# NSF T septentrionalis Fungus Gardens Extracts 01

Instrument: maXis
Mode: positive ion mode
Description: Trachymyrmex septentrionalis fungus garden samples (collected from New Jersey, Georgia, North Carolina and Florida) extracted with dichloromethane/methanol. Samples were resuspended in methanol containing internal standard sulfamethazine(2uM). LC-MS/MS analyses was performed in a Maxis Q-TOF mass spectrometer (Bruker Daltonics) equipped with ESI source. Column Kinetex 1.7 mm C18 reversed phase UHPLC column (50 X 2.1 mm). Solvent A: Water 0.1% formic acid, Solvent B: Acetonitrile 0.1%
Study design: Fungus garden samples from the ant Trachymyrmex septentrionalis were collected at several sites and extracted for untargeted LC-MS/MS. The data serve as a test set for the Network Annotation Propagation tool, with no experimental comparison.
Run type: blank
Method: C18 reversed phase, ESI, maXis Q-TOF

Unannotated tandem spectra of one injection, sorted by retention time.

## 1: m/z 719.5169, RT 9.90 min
195.0049=17
211.2062=9
251.0424=14
281.2006=8
281.2296=8
321.2347=12
327.0792=52
362.3383=10
415.3683=10
453.2167=70
454.2202=23
455.2246=8
467.2375=39
577.5226=9
579.3534=67
580.3605=20
593.3737=100
594.3766=29
603.5258=23
622.3919=8
717.4346=9
719.5142=96

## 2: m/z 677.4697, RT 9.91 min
173.1360=18
312.3296=15
326.2475=11
327.0740=48
328.0870=17
351.3002=14
364.3556=100
377.3195=11
390.3755=11
398.3478=38
425.1812=17
439.2060=29
453.2244=17
551.3259=16
552.3347=19
563.5027=20
565.3494=29
566.3414=24
579.3795=13
674.5447=13
675.5423=12
677.4692=57

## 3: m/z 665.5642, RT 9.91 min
177.1255=34
214.0923=23
217.1068=17
219.1749=100
220.1736=18
221.1829=16
237.2220=32
245.0959=38
246.0955=24
247.2090=24
268.2071=23
347.2937=17
351.3005=17
353.3257=19
362.3495=21
364.3501=21
499.4166=24
549.4818=17
607.3804=17
662.5425=20
663.4335=19
665.5568=17

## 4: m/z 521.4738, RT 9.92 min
177.1655=8
185.1326=9
201.9591=7
203.1789=9
207.1931=9
227.1428=7
231.2124=9
235.2366=10
259.2133=9
261.2576=11
368.2899=7
387.3909=10
405.3366=7
411.2798=8
422.3673=6
469.4718=15
476.5476=7
507.4731=7
518.4686=33
519.3493=9
519.4562=100
521.4760=81

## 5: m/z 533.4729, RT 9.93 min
163.0570=6
177.1712=7
205.2069=7
217.1955=9
232.2097=6
238.2548=7
242.1971=6
247.0932=6
261.2661=9
282.2780=6
286.2306=5
289.2900=7
310.1106=8
344.3494=6
479.4556=10
481.4740=8
483.4856=5
530.4661=13
530.5134=6
531.3823=6
531.4637=39
533.4745=100

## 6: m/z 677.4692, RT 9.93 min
185.1309=24
237.2267=23
271.1024=31
312.3278=63
327.0757=55
364.3545=88
379.3415=22
383.3285=24
397.3602=25
398.3474=47
399.3443=22
425.1841=39
439.2074=82
453.2208=90
537.4882=35
551.3321=54
552.3308=48
566.3486=37
576.5073=23
606.5577=23
675.5449=22
677.4724=100

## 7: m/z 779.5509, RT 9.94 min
199.1433=6
287.0176=6
308.2950=16
327.0772=6
341.3123=8
355.0654=11
357.0799=7
430.0899=6
453.2150=14
467.2305=8
499.3795=7
579.3591=33
589.5205=10
593.3769=47
594.3769=17
604.5439=10
605.5648=7
719.5146=100
720.5277=53
721.5181=17
776.6269=10
777.6216=7

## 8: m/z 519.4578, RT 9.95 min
175.1185=8
217.1916=10
221.2276=7
223.0780=6
227.0169=7
252.0471=6
256.3155=7
283.0345=8
287.2781=8
289.2950=7
299.0644=9
311.1286=6
359.0174=6
373.2244=6
373.3897=14
392.4169=7
451.3987=7
468.4774=6
477.3955=6
516.4559=20
517.4504=55
519.4603=100

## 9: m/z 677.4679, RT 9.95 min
217.1565=16
242.1606=17
283.2827=16
312.3298=32
313.3341=20
327.0805=51
340.3796=18
364.3587=74
378.3792=18
398.3450=85
450.3333=17
453.2163=40
537.5023=30
551.3259=77
552.3214=27
565.3514=40
566.3486=23
579.3735=21
606.5710=28
674.6049=16
675.5378=38
677.4712=100

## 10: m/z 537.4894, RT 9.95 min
179.1755=12
191.1447=16
195.2034=13
209.1385=14
244.1994=13
252.9696=11
281.0577=12
281.2935=17
282.2772=100
283.2761=40
299.3022=16
309.1043=12
310.3048=18
327.3336=11
341.2801=12
357.3550=13
427.4196=12
521.4189=10
534.4249=14
534.5085=24
534.5994=11
535.4950=97

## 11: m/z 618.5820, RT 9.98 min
225.1514=4
231.1627=4
242.1841=4
280.2623=6
293.2847=4
308.2878=4
336.3265=100
337.3333=21
354.3333=7
362.3376=11
363.3416=4
364.3535=77
365.3606=20
366.3602=8
368.3944=4
616.4768=7
616.5430=6

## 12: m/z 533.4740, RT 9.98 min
201.1644=6
204.1350=8
221.2243=8
247.2428=6
251.1733=7
267.2190=7
282.2758=19
299.2411=7
301.2845=11
309.1096=6
309.2079=7
399.3977=9
437.3275=6
452.3452=7
452.3830=6
483.5092=13
484.4984=7
494.4114=7
508.5185=7
530.4664=8
531.4583=85
533.4731=100

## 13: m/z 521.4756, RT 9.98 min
180.1932=9
203.1518=8
211.1528=7
230.1094=7
233.2248=11
259.2117=7
277.2823=7
282.0451=9
333.3584=7
343.3321=7
353.3190=7
375.3888=8
396.4688=7
427.4344=7
459.8119=9
471.4913=13
504.5200=7
518.4264=10
518.4781=36
518.8502=9
519.4634=79
521.4746=100

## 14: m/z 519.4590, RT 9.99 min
179.1734=8
190.1693=9
197.0988=8
207.2116=12
245.2294=11
253.1583=9
260.2448=8
275.2910=8
276.2775=9
297.2223=7
301.0559=9
383.3713=8
407.4501=8
415.4326=10
427.4223=11
467.4570=14
468.4583=8
469.4785=14
516.4554=8
516.5069=9
517.4383=40
519.4563=100

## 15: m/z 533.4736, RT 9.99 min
178.1761=6
189.1313=6
189.1610=7
191.1766=10
217.1985=7
221.0887=6
245.2275=6
251.1762=7
282.2874=13
304.7262=7
343.3288=8
363.1655=8
385.3795=12
388.3962=6
445.4794=6
469.5718=6
481.4745=11
484.4959=12
513.4238=6
530.4734=21
531.4563=78
533.4736=100

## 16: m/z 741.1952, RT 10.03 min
221.0845=6
225.0438=24
239.0962=27
240.0954=8
266.9994=6
281.0522=30
282.0449=6
285.0097=15
299.0620=100
300.0620=27
301.0598=13
326.9666=10
341.0166=23
342.0160=7
344.9763=17
346.9706=6
355.0695=18
359.0288=61
360.0321=12
361.0239=15
415.0372=35
416.0345=11

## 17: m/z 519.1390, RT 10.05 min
185.1030=21
225.0384=19
233.2249=20
239.0982=23
250.9870=21
251.0465=14
281.0503=42
299.0614=90
300.0637=67
301.0530=16
311.2336=16
326.9765=28
343.3368=15
344.9736=51
346.9681=16
359.0324=30
467.4688=16
470.4760=19
515.3166=17
516.4548=37
516.5132=34
517.4437=100

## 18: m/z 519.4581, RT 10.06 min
205.1012=6
217.0690=6
244.1853=5
259.2537=6
269.2490=5
284.0312=7
299.0615=20
300.0623=6
326.9672=6
331.3303=11
333.3459=6
345.3492=9
403.3514=5
409.4848=6
436.4557=5
460.3488=5
465.4372=5
516.4149=8
516.5179=11
517.4471=51
517.5104=13
519.4617=100

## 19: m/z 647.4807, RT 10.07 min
173.1254=11
179.0894=9
201.0363=10
213.0934=8
227.1034=10
252.2279=9
255.2142=9
258.2247=8
267.1418=8
281.1921=12
303.1309=9
310.2795=8
362.3539=10
364.3566=100
365.3665=29
477.4205=11
478.4302=8
479.4450=9
509.4558=15
529.4883=11
600.6083=16
645.5970=19

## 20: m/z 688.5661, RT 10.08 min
203.1782=6
219.2193=6
224.0645=6
259.2408=30
262.2216=9
265.2536=6
267.1548=6
299.0540=6
304.2267=5
358.0676=8
384.3257=43
385.3247=16
386.3382=11
388.3498=5
390.3739=14
392.3945=9
454.4062=5
551.5038=10
576.5272=7
685.4656=7
685.5740=5
688.5663=100

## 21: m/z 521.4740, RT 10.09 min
189.1310=10
219.2099=13
224.1231=7
225.0415=6
227.1851=6
245.2311=11
299.0585=13
299.0789=7
314.3015=6
354.2373=6
356.3341=6
369.3425=6
396.4198=7
415.0663=7
469.4706=6
471.4967=7
480.5169=6
518.4403=22
518.4760=20
518.5392=8
519.4617=100
521.4797=60

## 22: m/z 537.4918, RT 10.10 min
191.1809=9
201.1622=9
212.1982=12
253.0495=8
269.1887=8
270.2778=10
281.2957=18
282.2778=100
283.2769=23
284.3200=10
285.0044=9
287.0114=12
299.3008=17
301.2840=8
351.2759=8
396.4259=9
397.4118=8
479.4877=8
505.4741=8
534.4977=40
535.4937=50
537.4998=34

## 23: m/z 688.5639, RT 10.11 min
217.1114=6
227.1791=6
237.2159=7
238.2144=7
260.2461=13
279.0825=7
287.9454=6
308.1998=8
355.0721=7
371.2676=9
383.2756=6
384.3257=78
385.3261=30
392.3842=25
434.2091=8
551.4896=14
575.5107=16
646.5795=7
670.4956=7
685.5032=8
686.5470=8
688.5630=100

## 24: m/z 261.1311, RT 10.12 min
167.0720=9
177.0885=5
178.0591=10
184.1025=9
189.0969=6
190.1266=10
208.8578=9
219.0960=8
219.1603=9
247.1319=4
259.1267=7
261.1300=100

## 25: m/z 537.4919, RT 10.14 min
180.9916=14
227.1423=11
270.2920=12
281.2895=15
282.2809=100
283.2821=42
284.2894=15
285.0076=12
299.0453=13
321.1597=12
340.3031=13
365.1678=12
369.3508=11
396.4264=12
397.4195=12
478.5080=30
479.5025=18
484.5028=11
534.4705=39
534.4938=44
534.5645=12
535.4941=90

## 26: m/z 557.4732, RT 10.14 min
165.0735=9
203.1464=8
214.1604=10
217.1015=10
231.1243=8
259.1552=8
283.1474=7
287.1823=10
287.2716=14
309.2034=8
332.2055=10
390.3113=10
421.1503=7
453.4440=7
475.4225=10
507.4920=8
510.9662=8
554.0495=7
554.4546=8
555.3674=7
555.4570=66
557.4719=100

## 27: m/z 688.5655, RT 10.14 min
177.1593=9
199.1487=9
258.2293=9
259.2438=37
264.2068=9
327.2181=9
345.2630=13
365.2037=9
384.3252=77
385.3286=24
386.3327=16
392.3876=13
440.4464=9
505.3459=9
516.2445=10
519.3024=9
551.5095=22
644.4370=9
685.4227=10
686.4360=10
686.5067=16
688.5658=100

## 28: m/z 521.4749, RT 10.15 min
217.1759=8
225.0444=23
231.2028=8
247.0119=9
263.2697=10
273.2283=11
283.0555=10
297.2643=8
359.3660=9
396.4375=8
398.4201=8
443.4676=8
469.4734=12
478.4968=9
502.4524=9
506.3309=8
518.3156=8
518.3742=14
518.4393=54
519.4547=100
519.5417=20
521.4723=81

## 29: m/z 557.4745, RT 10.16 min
173.0420=12
191.1742=8
200.0587=11
227.0410=9
253.1864=12
280.2585=12
283.2426=9
299.0089=8
317.3232=14
325.2888=8
374.0863=9
396.4438=9
460.1317=11
466.4682=10
493.4948=9
516.3333=9
529.5212=9
554.4694=18
554.5536=8
555.4614=94
555.5977=8
557.4741=100

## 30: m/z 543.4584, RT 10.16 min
173.1362=6
204.1745=7
210.0152=5
215.1785=6
217.1577=6
229.1973=7
247.2523=7
254.2419=9
259.2431=7
264.2635=5
281.0541=5
289.2840=5
311.2922=8
317.2510=5
323.2791=5
329.3111=5
485.4503=5
511.4502=6
525.4502=6
540.5184=6
541.4470=10
543.4601=100

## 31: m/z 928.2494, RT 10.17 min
223.0669=21
224.0672=9
225.0424=10
281.0504=22
283.0358=7
285.0107=16
297.0847=7
299.0574=22
301.0574=10
355.0707=100
356.0719=54
357.0692=23
359.0282=19
360.0254=15
372.1044=9
429.0886=31
430.0936=10
431.0810=10
445.1138=8
503.1052=9
924.0098=8
925.0092=11

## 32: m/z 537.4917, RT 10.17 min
199.1562=14
201.1704=12
217.1517=13
266.2563=14
274.2310=14
282.2789=100
283.2784=16
284.2810=14
299.3112=24
320.7622=13
396.4165=16
414.3081=14
448.4481=13
449.3010=14
478.5001=19
479.5074=13
521.2606=14
534.4823=46
534.5562=16
534.5829=14
535.4952=79
535.5661=22

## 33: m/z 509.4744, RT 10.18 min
171.1170=8
207.0970=10
218.1575=26
303.3132=12
308.2398=11
319.8032=9
341.2812=10
363.7987=11
378.2138=9
424.4511=9
425.9417=9
457.4663=9
476.2701=12
490.4465=9
494.4892=9
506.3966=19
506.4265=19
506.4705=74
506.5356=20
507.4541=100
507.5289=16
507.8026=9

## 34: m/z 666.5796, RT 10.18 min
177.1293=10
216.2033=10
219.1735=53
231.1309=10
232.0917=12
245.0910=14
246.0945=12
261.1513=14
262.2516=15
277.1398=15
280.1454=10
301.1635=14
321.2333=12
333.2894=18
362.3359=54
364.3579=100
365.3589=24
380.3435=11
387.3180=16
495.2668=33
663.5540=22
664.5391=20

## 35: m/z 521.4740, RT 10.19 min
165.9865=8
169.9831=5
187.1132=6
193.1935=8
203.1802=6
219.2110=7
231.2089=5
289.2968=6
315.3068=6
346.3475=5
353.3190=6
359.3637=13
425.3756=5
439.4230=5
469.4822=12
471.4910=7
472.5202=6
518.3725=8
518.4398=82
518.5500=5
519.4541=63
521.4769=100

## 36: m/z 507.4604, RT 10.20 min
179.1866=14
191.1498=19
240.1047=14
245.1985=14
275.2784=17
277.2850=15
301.1753=16
305.3178=15
334.3533=28
356.3265=15
361.3860=16
402.4188=19
408.7874=16
415.4292=14
423.2550=22
426.8062=21
455.4707=22
466.4262=18
489.4768=14
504.5151=16
505.4470=63
507.4601=100

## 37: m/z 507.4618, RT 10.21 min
191.1790=6
199.1512=6
212.1202=8
247.1833=10
283.2480=8
290.2945=6
315.3082=7
345.3401=8
381.7930=8
388.2191=6
407.2149=6
407.3382=6
426.3720=7
455.4691=8
462.3895=6
463.4806=7
469.3286=6
489.4410=6
504.4497=14
505.4467=21
505.5287=9
507.4642=100

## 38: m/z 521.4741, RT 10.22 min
167.9890=6
197.2244=8
205.1943=8
242.2036=6
245.1944=12
248.2487=12
259.2137=6
316.3032=6
318.2998=6
359.3663=8
361.3919=6
393.1014=9
398.3427=10
404.2568=6
469.4750=10
470.4831=6
500.4246=6
503.4105=8
518.3431=7
518.4373=36
519.4515=100
521.4745=68

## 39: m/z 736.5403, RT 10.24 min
281.2235=10
327.0802=21
328.0811=10
453.2153=25
454.2941=9
551.3256=21
552.3327=13
563.4952=9
565.3258=9
566.3436=12
579.3622=22
580.3657=14
593.3700=52
594.3757=22
595.3821=18
677.4636=54
678.4809=22
679.4838=9
719.5154=100
720.5161=68
721.5237=15
733.9665=10

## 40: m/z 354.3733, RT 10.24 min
218.8654=12
246.1610=16
276.1733=9
307.1926=9
354.3694=100

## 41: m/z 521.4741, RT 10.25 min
217.1631=7
220.2138=8
231.0764=7
237.2621=6
244.1735=8
244.2126=6
245.1305=6
255.1739=6
261.2542=6
274.2537=6
283.0419=7
331.3396=12
345.3582=9
349.2904=7
353.3249=6
389.4085=6
417.2127=6
469.4675=10
518.4330=26
518.4766=22
519.4580=86
521.4741=100

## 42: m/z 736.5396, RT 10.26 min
233.1154=8
238.1209=9
283.2594=9
327.0762=11
453.2190=22
454.2195=11
467.2429=14
551.3214=15
552.3264=10
563.4926=9
565.3437=11
579.3598=27
580.3636=14
593.3708=33
594.3831=13
677.4641=37
678.4759=24
719.5165=100
720.5175=39
720.5721=11
733.5350=19
734.5625=9

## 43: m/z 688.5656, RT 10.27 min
177.1640=19
223.0600=15
224.0608=14
257.2256=17
259.2353=38
285.0054=14
299.0587=69
355.0673=22
356.0750=27
359.0294=13
360.0296=16
364.3589=19
384.3302=100
385.3324=37
392.3916=21
448.2487=18
453.2156=40
575.5038=43
579.3656=19
607.4927=14
686.5535=14
688.5588=50

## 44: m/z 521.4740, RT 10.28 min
187.1179=8
207.2084=9
213.0390=7
215.0757=7
217.1195=7
239.2400=7
254.1954=8
273.2521=8
289.1600=9
300.3221=8
317.3205=9
345.3508=11
359.3716=7
373.3897=9
385.3841=8
469.4667=8
480.5100=8
518.3986=7
518.4449=24
518.4727=23
519.4578=90
521.4773=100

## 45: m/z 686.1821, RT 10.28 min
223.0644=47
224.0645=8
225.0450=43
263.1730=8
281.0534=31
282.0514=8
285.0042=20
287.0083=9
299.0603=84
300.0637=22
301.0624=8
341.0161=14
355.0684=100
356.0669=24
357.0671=12
358.0701=7
359.0251=20
360.0351=14
384.3252=51
385.3342=10
430.0863=11
475.0206=10

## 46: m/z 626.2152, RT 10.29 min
223.0655=42
224.0647=9
225.0425=31
226.0432=13
268.9791=9
281.0502=12
285.0091=38
286.0120=6
299.0603=70
300.0610=23
301.0622=14
303.0196=14
355.0695=100
356.0723=26
357.0692=24
359.0287=46
360.0301=13
361.0286=8
362.3413=13
371.1035=8
374.0851=6
429.0846=13

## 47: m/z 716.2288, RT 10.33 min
223.0653=10
237.0792=75
239.0918=9
266.9972=14
281.0515=14
285.0078=23
299.0649=31
300.0641=12
311.0956=8
341.0167=18
342.0146=8
355.0691=100
356.0681=34
357.0639=11
359.0290=57
360.0347=17
373.0829=13
429.0859=13
430.0912=9
431.0861=8
453.2204=8
593.3785=8

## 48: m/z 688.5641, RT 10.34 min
223.0662=12
224.0618=18
258.2340=14
259.2415=30
281.0596=14
287.0146=13
313.2684=15
355.0708=31
357.0645=11
359.0276=22
371.1107=18
384.3257=100
385.3311=24
388.3539=14
439.2027=16
551.5033=14
565.3381=26
566.3452=12
579.3618=20
589.5217=18
685.4214=13
688.5554=17

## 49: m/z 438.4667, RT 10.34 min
187.1528=5
197.8772=4
203.0839=4
224.0445=3
230.2430=4
324.2456=2
325.2239=3
436.3924=5
436.4547=3
438.4657=100

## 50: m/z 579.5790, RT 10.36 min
243.1312=9
243.1696=8
250.2541=7
296.2958=67
297.2968=10
304.2104=8
308.2939=11
309.2928=8
310.3105=100
311.3148=15
311.3398=15
313.3138=9
324.2857=11
325.3004=8
327.3385=19
380.1988=7
389.2547=7
444.2679=8
475.4356=8
563.4712=8
577.4309=12
577.5608=15

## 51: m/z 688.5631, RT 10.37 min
201.1654=10
258.2206=8
259.2412=20
276.2312=7
285.2263=8
299.0757=17
309.2908=8
355.0739=14
384.3268=100
385.3241=33
386.3443=7
390.3764=7
392.3906=9
433.9547=9
439.2044=15
467.3049=8
551.5107=27
559.4068=8
565.3439=17
575.5117=9
579.3836=10
688.5662=24

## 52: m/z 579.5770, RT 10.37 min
175.0537=11
195.1161=10
281.2965=10
282.2740=18
295.3097=12
296.3014=100
297.3029=19
309.3271=17
310.3094=72
324.3466=12
325.3346=10
327.3290=13
393.3576=16
413.3807=11
461.3869=12
520.5599=9
562.3486=13
564.3410=11
564.5108=10
576.5219=18
577.4530=17
577.5314=12

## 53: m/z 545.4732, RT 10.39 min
168.0103=6
187.0529=6
191.1787=7
219.1108=6
229.1980=5
247.2163=5
262.1585=6
272.2354=5
317.3208=6
341.3242=5
354.4150=7
356.1433=5
383.3635=6
391.2155=6
411.2984=5
492.4550=8
528.4589=6
529.3849=6
542.4384=5
542.5402=6
543.4586=43
545.4749=100

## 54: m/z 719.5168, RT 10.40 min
223.0598=19
237.0759=24
239.1055=22
266.9980=21
299.0617=31
327.0739=34
329.0947=18
355.0697=50
356.0704=26
357.0592=21
360.0269=42
375.3030=18
430.0840=18
453.2237=98
467.2389=41
579.3668=66
579.5351=19
580.3601=19
593.3732=86
604.5447=23
621.4781=20
719.5162=100

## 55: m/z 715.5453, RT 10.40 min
183.0847=26
187.0784=29
208.0914=25
215.1948=20
223.0695=31
225.0408=26
225.0897=75
237.0840=50
251.1057=48
274.0906=21
285.0063=65
291.1381=26
299.0655=76
313.1558=22
341.0166=28
355.0669=88
359.0353=62
360.0267=21
430.0839=23
575.5254=22
593.3868=30
713.4619=100

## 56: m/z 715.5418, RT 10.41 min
175.1474=23
225.0925=90
226.0941=37
227.1085=31
237.0763=29
253.1195=39
255.2183=23
281.0531=26
286.0075=22
300.0590=21
303.0412=26
305.1419=20
341.0265=22
355.0682=86
359.0308=47
360.0258=31
497.2776=21
523.4760=28
546.3996=21
579.3623=28
593.3757=66
713.4632=100

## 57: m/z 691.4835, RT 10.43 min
266.1694=16
306.2779=23
327.0800=46
345.1914=17
362.3354=17
384.3232=89
385.3412=22
388.3528=22
390.3888=19
391.3723=21
392.3892=40
439.2039=35
454.2259=21
551.5001=44
552.5100=22
565.3457=44
566.3622=37
575.4946=26
577.5215=43
579.3552=31
580.3517=22
691.4840=100

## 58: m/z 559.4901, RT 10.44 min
187.1498=6
201.1938=9
224.0562=6
241.0421=7
252.1774=7
259.2475=10
274.1266=8
278.1034=6
295.3327=9
368.3355=8
393.3687=6
394.3717=7
425.4285=7
447.3135=7
509.5400=9
510.5237=10
541.5099=12
556.4783=20
557.4092=9
557.4790=57
557.5382=8
559.4868=100

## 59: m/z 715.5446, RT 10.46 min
183.0822=23
187.0759=27
189.1675=21
212.0759=22
225.0883=100
226.0965=27
227.1084=82
228.1145=18
251.1069=63
252.1068=21
263.2335=28
265.1203=37
299.0592=22
355.0712=29
415.0269=26
448.2360=19
467.2362=22
473.4137=24
497.2672=23
510.3518=19
603.5397=18
713.4664=92

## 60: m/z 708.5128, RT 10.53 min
239.2379=11
263.2368=9
311.2431=13
357.0670=16
439.1985=14
440.2059=10
453.2114=20
467.2408=11
537.4905=17
565.3418=59
565.5083=11
566.3486=20
566.5236=11
567.3344=9
577.5381=9
579.3603=49
593.3721=9
689.4646=10
691.4813=100
692.4880=65
693.4982=29
706.5725=14

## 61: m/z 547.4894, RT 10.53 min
177.1600=7
189.1596=8
208.2144=10
219.2114=6
220.2324=7
229.1916=6
289.2823=7
296.2539=6
314.2479=7
344.3542=10
379.3002=7
385.3817=7
444.4565=6
497.4963=7
499.5172=7
527.3708=10
529.4722=7
544.4576=24
544.5405=7
545.4164=6
545.4756=87
547.4868=100

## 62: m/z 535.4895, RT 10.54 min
177.0853=9
189.1606=12
194.2028=9
233.2302=9
268.2906=10
282.2781=43
294.2842=9
299.3059=11
303.2214=8
310.3053=19
341.3143=9
367.3178=8
370.3487=9
376.4132=11
392.4038=8
532.4508=24
532.4749=24
532.5500=12
533.3958=11
533.4752=98
533.5535=18
535.4926=100

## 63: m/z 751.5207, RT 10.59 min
167.9978=10
223.0603=8
259.2520=9
285.2619=12
292.1457=8
453.2120=13
511.4519=8
563.4973=18
565.3405=30
566.3468=14
579.3566=22
582.4578=9
593.3746=27
594.3682=9
607.3849=8
665.6050=10
691.4843=100
691.5465=12
692.4839=56
693.4953=10
733.5341=31
734.5416=44
